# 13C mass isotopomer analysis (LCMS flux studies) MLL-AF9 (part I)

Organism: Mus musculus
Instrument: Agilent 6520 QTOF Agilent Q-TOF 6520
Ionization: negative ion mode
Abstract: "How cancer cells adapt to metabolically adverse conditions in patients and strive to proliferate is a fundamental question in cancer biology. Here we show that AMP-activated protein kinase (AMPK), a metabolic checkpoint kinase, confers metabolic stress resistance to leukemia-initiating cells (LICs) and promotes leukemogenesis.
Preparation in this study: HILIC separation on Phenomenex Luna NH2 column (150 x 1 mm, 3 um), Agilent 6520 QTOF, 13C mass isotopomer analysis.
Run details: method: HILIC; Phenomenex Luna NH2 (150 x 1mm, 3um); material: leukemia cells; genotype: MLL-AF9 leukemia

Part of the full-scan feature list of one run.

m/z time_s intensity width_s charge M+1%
582.071 1955 1.3e3 18 1 50
248.042 1956 1.6e3 55 - -
328.029 1956 1.4e3 14 - -
389.117 1956 1.2e3 11 - -
259.919 1956 1.2e3 115 - -
325.180 1957 1.6e3 11 - -
727.540 1957 1.3e3 32 - -
443.234 1958 3.9e3 162 - -
217.031 1958 1.5e3 9 - -
271.152 1959 1.7e3 7 - -
423.092 1960 2.1e3 150 - -
265.147 1960 1.3e3 29 - -
678.548 1961 1.6e3 163 - -
698.174 1962 1.5e3 100 - -
392.290 1963 1.3e3 113 - -
330.080 1964 1.8e3 160 - -
328.033 1964 1.4e3 63 - -
575.117 1964 1.3e3 186 - -
290.062 1966 1.3e3 19 - -
199.168 1967 1.6e3 17 - -
274.051 1968 2.7e3 129 - -
824.546 1969 1.7e3 15 - -
467.139 1969 1.5e3 8 - -
271.155 1970 2.2e3 24 - -
232.923 1970 1.6e3 74 - -
393.279 1971 1.2e3 35 - -
625.459 1972 1.6e3 86 - -
516.153 1973 1.5e3 69 - -
769.554 1973 1.4e3 6 - -
389.118 1974 1.4e3 16 - -
345.088 1975 4.3e3 189 - -
316.062 1975 1.4e3 137 - -
466.142 1978 2.8e3 19 - -
293.174 1979 1.3e3 72 - -
705.994 1982 2.4e3 5 - -
896.017 1982 2.3e3 16 - -
466.126 1983 2.7e3 8 - -
347.086 1983 1.6e3 8 - -
698.519 1983 1.4e3 11 - -
467.145 1983 1.3e3 9 - -
230.984 1983 1.3e3 93 - -
265.146 1983 1.2e3 9 - -
347.090 1984 1.5e3 21 - -
467.137 1985 1.4e3 11 - -
288.067 1986 1.3e3 46 - -
331.100 1987 1.7e3 58 - -
392.290 1987 1.2e3 59 - -
217.031 1989 1.4e3 39 - -
325.182 1990 1.5e3 60 - -
256.235 1990 1.2e3 47 - -
745.550 1992 1.2e3 33 - -
423.092 1995 1.8e3 27 - -
808.579 1995 1.6e3 47 - -
466.146 1996 2.8e3 22 - -
444.235 1996 1.5e3 83 - -
891.631 1997 4.8e3 103 - -
329.091 1997 1.7e3 112 - -
776.568 2000 1.4e3 61 - -
776.556 2003 1.2e3 9 - -
675.337 2004 1.4e3 91 - -
467.139 2005 1.4e3 12 - -
892.626 2006 2.1e3 124 - -
757.553 2009 1.5e3 109 - -
248.043 2009 1.4e3 37 - -
906.635 2010 1.5e3 76 1 77
311.167 2010 1.4e3 28 - -
271.153 2012 1.5e3 28 - -
328.032 2012 1.4e3 86 - -
847.607 2014 1.3e3 25 - -
271.152 2019 1.4e3 6 - -
345.090 2020 3.2e3 56 - -
824.504 2021 2.7e3 102 - -
121.030 2021 1.8e3 41 - -
329.096 2021 1.5e3 9 - -
121.030 2026 1.9e3 21 - -
525.141 2027 1.6e3 182 - -
466.150 2028 2.3e3 9 1 45
825.503 2028 1.5e3 102 - -
331.102 2031 1.6e3 41 - -
466.144 2033 2.2e3 7 - -
517.275 2033 1.4e3 45 - -
261.053 2033 1.4e3 4 - -
217.030 2033 1.3e3 10 - -
325.183 2037 1.2e3 16 - -
443.233 2039 2.9e3 19 - -
516.154 2041 1.3e3 26 - -
826.499 2043 1.4e3 103 1 47
588.509 2043 1.3e3 96 - -
466.153 2045 2.2e3 7 - -
248.042 2047 1.5e3 16 - -
230.987 2047 1.2e3 27 - -
289.058 2048 3.1e3 79 - -
831.623 2048 1.4e3 19 - -
271.153 2051 1.4e3 26 - -
822.586 2051 1.2e3 8 - -
559.506 2052 1.4e3 9 - -
217.033 2056 1.2e3 28 - -
705.990 2058 2.1e3 6 - -
325.182 2060 1.3e3 34 - -
331.097 2064 1.5e3 16 - -
776.548 2066 1.7e3 11 - -
248.043 2068 1.5e3 32 - -
896.019 2073 2.1e3 8 - -
271.152 2073 1.4e3 23 - -
800.493 2074 1.5e3 5 - -
444.235 2074 1.3e3 15 - -
265.143 2074 1.3e3 5 - -
388.133 2079 1.2e3 9 - -
199.168 2081 1.3e3 59 - -
347.089 2082 1.6e3 50 - -
651.475 2085 1.4e3 39 - -
705.991 2092 2.8e3 4 - -
